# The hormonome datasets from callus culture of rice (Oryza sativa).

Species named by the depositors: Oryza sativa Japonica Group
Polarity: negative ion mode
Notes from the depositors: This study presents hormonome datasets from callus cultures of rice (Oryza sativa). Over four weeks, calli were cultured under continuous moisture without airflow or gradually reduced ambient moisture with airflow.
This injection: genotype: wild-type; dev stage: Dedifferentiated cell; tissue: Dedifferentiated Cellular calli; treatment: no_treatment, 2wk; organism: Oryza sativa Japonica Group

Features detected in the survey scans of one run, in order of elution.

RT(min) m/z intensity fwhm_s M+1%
18.37 333.023 1.9e3 4 -
18.40 331.240 2.9e4 8 -
18.40 333.076 1.6e3 2 -
18.42 333.229 4.9e3 12 -
18.42 333.050 1.2e3 2 -
18.45 333.219 1.9e3 3 -
18.47 333.182 2.3e3 9 -
18.49 331.192 2.4e3 4 -
18.56 322.130 2.6e5 6 -
18.58 322.150 4.0e3 4 -
18.59 328.248 1.8e3 6 -
18.61 328.185 1.1e4 17 -
18.63 322.150 1.7e3 2 -
18.63 328.120 2.9e3 9 -
18.65 328.149 1.6e3 6 -
18.66 322.094 1.2e3 3 -
18.68 328.177 1.1e4 10 -
18.76 328.195 1.2e3 2 -
18.79 328.248 1.4e3 3 -
18.82 322.130 1.4e5 7 -
18.83 328.139 6.1e3 9 -
18.86 328.222 6.3e5 14 -
18.94 322.187 6.8e3 6 -
19.02 322.203 2.5e4 7 -
19.07 328.149 3.9e3 6 -
19.08 322.150 2.0e3 3 -
19.12 328.158 2.0e3 6 -
19.13 328.248 2.2e3 8 -
19.14 322.130 2.3e5 8 -
19.18 322.094 2.8e3 10 -
19.26 328.222 5.2e5 14 -
19.29 322.139 1.6e3 3 -
19.31 322.151 1.6e3 2 -
19.32 322.175 9.8e3 21 -
19.35 328.149 1.8e3 3 -
19.39 322.212 1.9e3 10 -
19.40 328.177 4.9e3 7 -
19.40 322.151 1.3e3 3 -
19.41 322.094 1.4e3 3 -
19.46 328.123 5.3e4 6 -
19.50 322.130 1.3e5 6 -
19.55 322.166 2.2e4 8 -
19.56 328.223 5.1e6 6 -
19.59 322.203 1.3e5 8 -
19.68 328.123 9.0e4 7 -
19.73 322.210 7.5e2 2 -
19.84 322.115 2.2e3 2 -
19.88 322.175 9.0e3 18 -
19.99 322.211 3.4e3 8 -
20.04 322.188 2.9e3 8 -
20.05 328.149 4.5e3 8 -
20.05 322.137 2.0e4 8 -
20.09 328.123 3.3e4 7 -
20.19 322.211 1.2e3 4 -
20.19 328.140 5.5e3 12 -
20.22 322.187 5.9e3 7 -
20.28 328.249 2.2e3 6 -
20.36 328.249 1.9e3 4 -
20.39 322.211 1.4e3 4 -
20.40 328.156 3.2e3 3 -
20.41 328.164 7.9e3 6 -
20.44 328.202 1.0e3 2 -
